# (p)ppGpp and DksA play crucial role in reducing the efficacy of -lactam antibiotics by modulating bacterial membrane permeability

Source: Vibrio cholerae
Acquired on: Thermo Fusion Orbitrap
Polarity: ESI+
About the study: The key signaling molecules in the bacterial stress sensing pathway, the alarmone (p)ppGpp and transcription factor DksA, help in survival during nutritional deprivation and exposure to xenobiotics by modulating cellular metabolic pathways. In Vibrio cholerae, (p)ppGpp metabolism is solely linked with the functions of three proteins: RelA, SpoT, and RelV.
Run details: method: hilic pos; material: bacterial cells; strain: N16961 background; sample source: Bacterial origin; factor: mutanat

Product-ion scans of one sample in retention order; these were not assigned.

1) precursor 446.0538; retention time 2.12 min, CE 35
71.0374: 38
73.0342: 18
88.0641: 100
90.0611: 43
99.0444: 22
105.0906: 14
177.0439: 30
179.0406: 46
181.0386: 11
208.8314: 9
285.0470: 13
287.0447: 10
340.0469: 9
388.3588: 9

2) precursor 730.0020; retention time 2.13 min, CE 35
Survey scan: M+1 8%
55.9900: 4
91.9669: 59
93.9639: 4
108.9934: 100
110.9903: 9
126.0198: 10
197.9736: 54
199.9708: 20
250.9770: 20
252.9744: 11
303.9805: 71
305.9775: 53
356.9837: 52
358.9810: 43

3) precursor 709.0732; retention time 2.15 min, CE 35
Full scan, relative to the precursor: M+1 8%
71.0375: 14
88.0641: 35
105.0907: 3
177.0442: 88
179.0412: 27
194.0705: 5
230.0476: 11
232.0446: 6
283.0511: 100
285.0481: 65
336.0545: 33
338.0515: 31
389.0581: 3
391.0551: 4

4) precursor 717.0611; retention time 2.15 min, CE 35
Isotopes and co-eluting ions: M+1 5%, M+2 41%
71.0374: 14
73.0345: 9
88.0640: 30
90.0611: 22
177.0441: 30
179.0412: 77
181.0382: 44
283.0509: 9
285.0480: 64
287.0451: 100
289.0421: 51
338.0514: 15
340.0485: 37
342.0456: 31

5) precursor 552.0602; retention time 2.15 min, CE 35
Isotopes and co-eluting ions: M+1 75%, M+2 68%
71.0373: 21
88.0640: 72
90.0610: 12
177.0441: 80
179.0411: 71
181.0381: 15
230.0476: 11
232.0442: 15
283.0512: 58
285.0481: 100
287.0449: 39
336.0542: 24
338.0515: 45
340.0485: 34

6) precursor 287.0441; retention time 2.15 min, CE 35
52.9264: 88
53.8381: 81
54.4035: 95
65.5662: 91
71.4006: 95
78.5014: 91
88.7348: 94
93.1020: 100
116.6415: 84
120.6141: 90
128.3243: 99
131.0982: 91
207.4151: 92
235.4375: 94

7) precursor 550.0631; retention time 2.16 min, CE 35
57.9479: 10
68.0686: 11
71.0373: 28
88.0641: 55
110.9648: 10
177.0441: 100
179.0414: 46
283.0505: 79
285.0483: 79
307.2028: 10
319.1051: 11
336.0554: 49
338.0510: 40
465.8137: 12

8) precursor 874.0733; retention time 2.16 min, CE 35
88.0640: 31
177.0442: 59
179.0411: 70
283.0504: 41
285.0479: 100
287.0449: 72
336.0541: 46
338.0516: 92
340.0487: 92
391.0551: 51
393.0522: 54
444.0593: 30
446.0558: 45
473.5555: 28

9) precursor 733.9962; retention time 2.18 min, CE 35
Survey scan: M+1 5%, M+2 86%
91.9669: 64
93.9638: 16
108.9934: 100
110.9905: 27
197.9734: 31
199.9706: 41
250.9770: 11
252.9740: 16
303.9804: 25
305.9774: 70
307.9746: 39
356.9837: 13
358.9810: 48
360.9781: 47

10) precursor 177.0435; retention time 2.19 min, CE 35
51.4795: 84
54.3577: 83
65.9218: 84
79.6470: 91
82.7736: 90
99.4939: 89
106.0153: 100
109.1937: 88
131.7129: 98
158.8424: 96
159.3880: 90
163.6003: 98
170.7216: 88

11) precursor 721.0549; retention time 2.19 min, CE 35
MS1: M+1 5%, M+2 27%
88.0640: 32
90.0611: 36
177.0441: 13
179.0412: 63
181.0382: 71
183.0349: 16
234.0415: 11
285.0482: 21
287.0450: 84
289.0422: 100
291.0392: 39
340.0485: 17
342.0454: 39
344.0425: 26

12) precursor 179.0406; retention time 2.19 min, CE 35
68.3957: 52
88.5938: 50
113.0151: 43
160.8779: 45
173.5348: 100

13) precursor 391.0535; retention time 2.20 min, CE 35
56.9960: 33
57.9118: 32
70.9476: 40
71.0376: 45
88.0639: 100
149.0240: 84
149.9798: 39
149.9960: 39
328.8270: 42
338.9845: 41
344.1386: 35
376.6722: 43

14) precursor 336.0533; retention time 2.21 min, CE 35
57.0701: 39
59.0494: 91
68.0735: 29
71.0859: 43
83.0858: 30
85.1015: 51
88.0641: 48
103.0756: 60
112.8962: 100
149.1190: 33
150.8070: 31
194.2054: 31
296.7044: 34
297.1018: 31

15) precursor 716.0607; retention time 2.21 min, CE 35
88.0641: 46
90.0612: 28
177.0441: 48
179.0412: 82
181.0382: 34
283.0508: 20
285.0481: 84
287.0450: 100
288.0409: 19
289.0417: 30
338.0515: 28
340.0486: 49
342.0457: 29
575.5051: 31

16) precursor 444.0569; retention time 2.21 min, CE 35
57.9316: 16
71.0372: 42
88.0641: 100
121.9925: 15
124.0406: 15
177.0441: 28
179.0416: 23
202.1615: 19
287.6924: 16

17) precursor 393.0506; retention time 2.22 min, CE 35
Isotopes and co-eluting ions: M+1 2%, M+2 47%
57.0703: 4
88.0640: 1
209.1291: 3
275.1767: 2
292.2020: 2
293.1872: 4
302.1873: 6
376.2609: 100

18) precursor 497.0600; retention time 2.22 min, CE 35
70.0890: 13
71.0373: 21
85.0856: 13
88.0640: 100
135.0062: 14
142.1887: 13
177.0440: 77
179.0409: 41
247.1726: 14
335.6576: 18
392.4045: 13

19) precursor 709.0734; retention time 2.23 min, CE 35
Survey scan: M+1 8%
71.0374: 12
88.0641: 39
90.0611: 4
124.0408: 4
177.0442: 82
179.0412: 24
194.0707: 5
230.0474: 15
232.0450: 5
283.0511: 100
285.0481: 63
336.0544: 34
338.0517: 26
391.0557: 5

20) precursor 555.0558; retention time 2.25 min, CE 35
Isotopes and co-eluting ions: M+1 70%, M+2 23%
53.2399: 83
55.2795: 77
57.8704: 74
57.9915: 88
83.3738: 84
108.8216: 81
126.4130: 83
162.4501: 85
165.3368: 89
165.5240: 78
179.0405: 100
235.5094: 78

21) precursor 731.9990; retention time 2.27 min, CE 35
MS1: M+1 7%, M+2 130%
91.9668: 61
108.9934: 100
110.9905: 21
126.0198: 12
197.9735: 45
199.9706: 25
250.9765: 13
252.9735: 14
303.9806: 43
305.9774: 78
307.9747: 17
356.9837: 32
358.9808: 66
360.9784: 19

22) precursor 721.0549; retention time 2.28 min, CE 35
50.4945: 83
51.3236: 90
53.3424: 96
53.5010: 94
55.1897: 87
60.4829: 85
61.8617: 84
75.6743: 81
101.5526: 76
104.1535: 97
112.8958: 90
115.6180: 78
165.5286: 85
603.8616: 100

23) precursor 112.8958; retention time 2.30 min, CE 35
57.1608: 20
60.5608: 23
61.3262: 22
79.1099: 23
82.2383: 23
82.5642: 24
95.2824: 21
112.8960: 100

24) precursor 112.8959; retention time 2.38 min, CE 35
55.1600: 21
61.5973: 19
64.8366: 19
76.2490: 21
108.5229: 25
112.8964: 100

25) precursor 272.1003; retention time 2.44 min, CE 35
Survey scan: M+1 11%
136.0623: 100
137.0463: 5

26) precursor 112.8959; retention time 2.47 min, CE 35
53.0586: 35
65.9153: 46
82.9134: 40
112.8961: 100

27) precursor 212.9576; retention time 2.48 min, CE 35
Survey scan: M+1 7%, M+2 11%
51.3668: 35
60.4554: 32
64.8658: 32
75.8892: 35
79.7101: 37
116.6314: 36
137.4070: 36
212.9582: 100

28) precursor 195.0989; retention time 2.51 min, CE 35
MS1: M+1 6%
59.0608: 100

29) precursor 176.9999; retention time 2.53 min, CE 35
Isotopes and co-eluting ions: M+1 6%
51.0060: 38
55.9959: 47
58.0507: 45
136.0621: 100

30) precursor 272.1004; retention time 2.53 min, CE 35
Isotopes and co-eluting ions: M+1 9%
119.0355: 1
136.0623: 100
137.0463: 12

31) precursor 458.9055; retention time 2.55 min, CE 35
55.8907: 7
60.9534: 7
90.0897: 6
112.8963: 42
114.8933: 10
145.8931: 6
175.0024: 100
186.8286: 6
211.1477: 7
212.1590: 6
212.9587: 11
239.0738: 7
330.1749: 7
432.3120: 7

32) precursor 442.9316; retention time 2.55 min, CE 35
69.0600: 8
111.9666: 8
112.8961: 8
149.9848: 12
149.9961: 8
150.0083: 9
150.0174: 7
159.0281: 13
169.1879: 8
175.0023: 100
261.2292: 8
286.0057: 8

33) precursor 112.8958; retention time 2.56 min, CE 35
53.3643: 52
60.7293: 56
73.4750: 45
90.6183: 59
97.4477: 50
101.1386: 47
112.8962: 100

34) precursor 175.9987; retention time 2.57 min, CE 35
52.9844: 86
62.3670: 100
79.8892: 84
89.1865: 79
121.7211: 80

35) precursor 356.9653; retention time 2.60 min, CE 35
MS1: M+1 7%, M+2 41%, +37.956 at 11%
112.8963: 100
215.8589: 2
256.2144: 2

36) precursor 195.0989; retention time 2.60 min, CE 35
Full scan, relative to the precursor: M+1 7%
59.0608: 100
71.9521: 1

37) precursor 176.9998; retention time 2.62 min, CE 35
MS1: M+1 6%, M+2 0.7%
59.0612: 56
73.0100: 60
78.9323: 59
136.0621: 100

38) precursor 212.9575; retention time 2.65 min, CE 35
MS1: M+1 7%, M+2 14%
92.0107: 33
179.2275: 38
211.1413: 36
211.2572: 40
212.9581: 100

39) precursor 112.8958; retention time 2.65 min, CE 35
59.1118: 37
60.5142: 41
64.3228: 42
77.3400: 50
82.4474: 38
87.9258: 42
88.2321: 44
107.6953: 44
110.3511: 38
112.8959: 100

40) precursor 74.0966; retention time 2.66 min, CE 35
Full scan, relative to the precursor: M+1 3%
51.3162: 5
62.5495: 4
64.3140: 6
66.2392: 5
74.0969: 100

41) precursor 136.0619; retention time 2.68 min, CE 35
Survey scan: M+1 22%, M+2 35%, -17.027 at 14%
78.9091: 6
94.0402: 11
119.0355: 21
136.0623: 100

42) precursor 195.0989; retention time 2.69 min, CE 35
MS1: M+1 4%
58.7629: 1
59.0607: 100
173.5342: 3

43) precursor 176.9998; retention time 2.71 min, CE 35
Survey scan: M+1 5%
50.7857: 84
57.8600: 76
65.8545: 86
66.9673: 79
68.9677: 100
86.5669: 80
87.5909: 73
113.5256: 83
136.0622: 92

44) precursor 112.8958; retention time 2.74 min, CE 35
53.5046: 31
56.2435: 28
58.6451: 29
61.8951: 30
68.2709: 32
69.4323: 31
89.2879: 30
112.8961: 100

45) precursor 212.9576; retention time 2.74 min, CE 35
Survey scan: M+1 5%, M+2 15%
50.8768: 53
51.5156: 44
56.1223: 46
58.0654: 100
70.3994: 46
75.6422: 44
87.7503: 46
95.5059: 43
103.4337: 42
104.3318: 41
111.9098: 41
112.7942: 40
145.1566: 45
199.2947: 45

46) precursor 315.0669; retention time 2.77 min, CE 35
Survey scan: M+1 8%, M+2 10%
60.0153: 16
75.8877: 17
197.2270: 15
273.1514: 17
315.0681: 100

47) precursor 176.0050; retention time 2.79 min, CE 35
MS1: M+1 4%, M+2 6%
60.9659: 98
74.0773: 90
117.1223: 100
129.0829: 84
152.1984: 89

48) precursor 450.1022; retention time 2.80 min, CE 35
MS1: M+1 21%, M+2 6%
54.0591: 5
58.0756: 6
83.1166: 5
109.0897: 5
112.8964: 8
113.0597: 6
140.9577: 6
175.0025: 35
204.9216: 6
236.9750: 6
314.0648: 100
332.1918: 5

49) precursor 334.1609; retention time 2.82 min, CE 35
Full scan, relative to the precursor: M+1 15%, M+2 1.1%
59.0608: 100
112.8963: 2

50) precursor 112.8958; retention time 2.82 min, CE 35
52.9069: 38
55.9883: 42
112.8963: 100

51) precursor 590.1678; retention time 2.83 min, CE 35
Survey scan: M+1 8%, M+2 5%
314.0649: 100
315.0683: 61
315.0909: 1
316.0626: 1

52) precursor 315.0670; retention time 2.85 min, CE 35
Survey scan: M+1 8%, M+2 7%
73.9757: 5
141.8198: 5
250.1774: 5
315.0683: 100

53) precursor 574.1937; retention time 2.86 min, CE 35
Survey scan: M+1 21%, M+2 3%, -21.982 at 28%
83.0106: 2
208.0589: 5
209.0624: 1
226.0693: 12
227.0729: 5
298.0909: 100
299.0943: 66
352.0207: 8

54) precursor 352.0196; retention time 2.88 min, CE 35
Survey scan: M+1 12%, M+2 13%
94.9299: 3
138.1196: 2
300.7411: 2
337.4137: 2
352.0209: 100

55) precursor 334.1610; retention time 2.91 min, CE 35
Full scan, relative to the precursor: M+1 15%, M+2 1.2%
59.0608: 100
112.8962: 3
173.5362: 1

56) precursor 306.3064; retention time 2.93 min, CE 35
57.0701: 50
74.0603: 70
92.0132: 47
169.9404: 42
219.1747: 100
306.3083: 81

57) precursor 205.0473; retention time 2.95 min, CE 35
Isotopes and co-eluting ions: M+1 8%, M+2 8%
61.2130: 28
64.8108: 29
66.4734: 26
74.9813: 25
94.8014: 28
133.2870: 27
173.5240: 31
173.5343: 100

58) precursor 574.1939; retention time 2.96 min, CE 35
61.0888: 49
61.9532: 49
91.0179: 52
112.8962: 100
158.0027: 67
215.2711: 47
352.0202: 69
453.4962: 47
528.3124: 50

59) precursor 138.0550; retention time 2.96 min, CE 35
56.0133: 100
93.0384: 62
138.0549: 77

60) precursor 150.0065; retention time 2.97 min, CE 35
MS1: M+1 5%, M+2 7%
52.3122: 75
55.1264: 91
60.0366: 84
87.4378: 100
